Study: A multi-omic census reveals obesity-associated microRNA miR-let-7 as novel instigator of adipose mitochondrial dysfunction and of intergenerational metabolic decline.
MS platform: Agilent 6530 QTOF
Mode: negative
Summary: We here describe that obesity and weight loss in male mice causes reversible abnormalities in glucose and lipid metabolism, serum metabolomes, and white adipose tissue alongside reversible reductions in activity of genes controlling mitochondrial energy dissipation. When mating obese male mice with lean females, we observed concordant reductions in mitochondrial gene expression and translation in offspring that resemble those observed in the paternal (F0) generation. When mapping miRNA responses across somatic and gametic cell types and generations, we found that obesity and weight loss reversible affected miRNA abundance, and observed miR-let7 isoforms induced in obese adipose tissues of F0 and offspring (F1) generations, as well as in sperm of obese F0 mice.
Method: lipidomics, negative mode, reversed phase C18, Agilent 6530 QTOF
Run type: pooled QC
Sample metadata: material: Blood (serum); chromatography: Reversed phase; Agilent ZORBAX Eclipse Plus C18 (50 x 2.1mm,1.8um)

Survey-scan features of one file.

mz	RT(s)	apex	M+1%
233.026	18	8.2e3	-
1040.036	18	6.2e3	-
955.969	18	4.5e4	21
520.906	18	5.1e3	-
792.856	18	4.3e3	-
656.881	18	4.1e3	-
1647.989	21	6.6e3	-
1034.232	29	6.3e4	-
384.932	31	4.2e3	-
226.975	38	7.9e3	8
1034.232	38	6.4e4	-
1033.988	39	8.5e5	23
232.973	46	3.9e3	-
631.403	47	4.9e3	49
157.121	47	1.2e4	12
851.534	47	1.2e4	42
271.225	47	7.1e3	18
365.230	47	6.3e3	25
587.377	47	6.3e3	-
156.991	47	5.8e3	-
827.491	47	5.5e3	49
895.559	47	4.5e3	54
225.148	47	4.1e3	-
409.255	47	3.7e3	25
293.176	48	1.2e4	20
321.205	48	7.2e3	25
561.149	48	4.0e3	28
807.508	48	2.0e4	50
783.464	48	8.4e3	53
499.168	48	3.7e3	-
584.322	49	8.0e3	39
572.321	49	5.4e3	43
277.178	49	4.1e3	-
543.350	49	3.7e3	33
739.437	49	1.1e4	44
325.182	49	8.9e3	-
763.482	50	2.6e4	41
241.179	50	2.3e4	18
526.312	50	5.5e3	41
625.161	50	4.4e3	22
323.183	50	6.7e3	23
962.024	50	3.5e3	-
233.151	51	4.3e3	-
1162.184	51	3.9e3	46
719.455	52	2.6e4	38
1062.018	52	1.9e4	25
955.971	52	1.8e5	19
983.012	52	1.1e5	16
965.999	52	6.7e4	21
1079.977	52	1.1e4	43
695.410	52	1.1e4	41
1040.038	52	6.8e3	-
978.977	52	6.3e3	-
963.004	52	3.8e3	-
1024.040	52	3.7e3	-
980.017	53	1.1e7	24
980.257	53	1.1e6	21
1033.988	53	2.9e5	22
805.984	53	7.7e4	18
982.416	53	1.5e4	-
1010.026	53	1.5e4	27
981.625	53	1.4e4	-
994.028	53	5.5e3	-
996.014	53	4.4e3	-
600.330	54	3.9e3	-
171.136	54	1.6e4	11
675.428	55	2.3e4	40
651.384	55	1.1e4	36
253.140	55	5.0e3	-
576.328	55	7.6e3	44
552.328	56	3.8e4	32
143.989	56	8.5e3	-
607.358	56	6.9e3	42
265.145	56	4.7e3	-
165.038	56	4.5e3	-
61.987	56	4.4e3	-
174.000	56	3.9e3	-
224.999	57	5.2e3	-
243.194	57	4.2e3	-
194.986	57	2.3e4	-
631.398	57	1.8e4	-
387.024	57	8.8e3	14
339.199	57	6.9e3	-
463.009	57	6.8e3	-
225.058	57	4.8e3	-
179.054	57	4.7e3	-
89.023	58	7.7e3	-
297.240	58	7.1e3	-
201.035	59	1.0e4	-
632.401	59	7.4e3	26
171.025	59	3.9e4	8
529.326	59	5.5e3	32
540.325	59	5.2e3	34
126.999	59	1.2e4	-
554.315	59	4.5e3	37
225.001	59	3.6e3	-
156.996	60	5.1e3	-
505.261	60	4.4e3	-
379.243	60	3.9e3	-
218.931	61	3.7e3	-
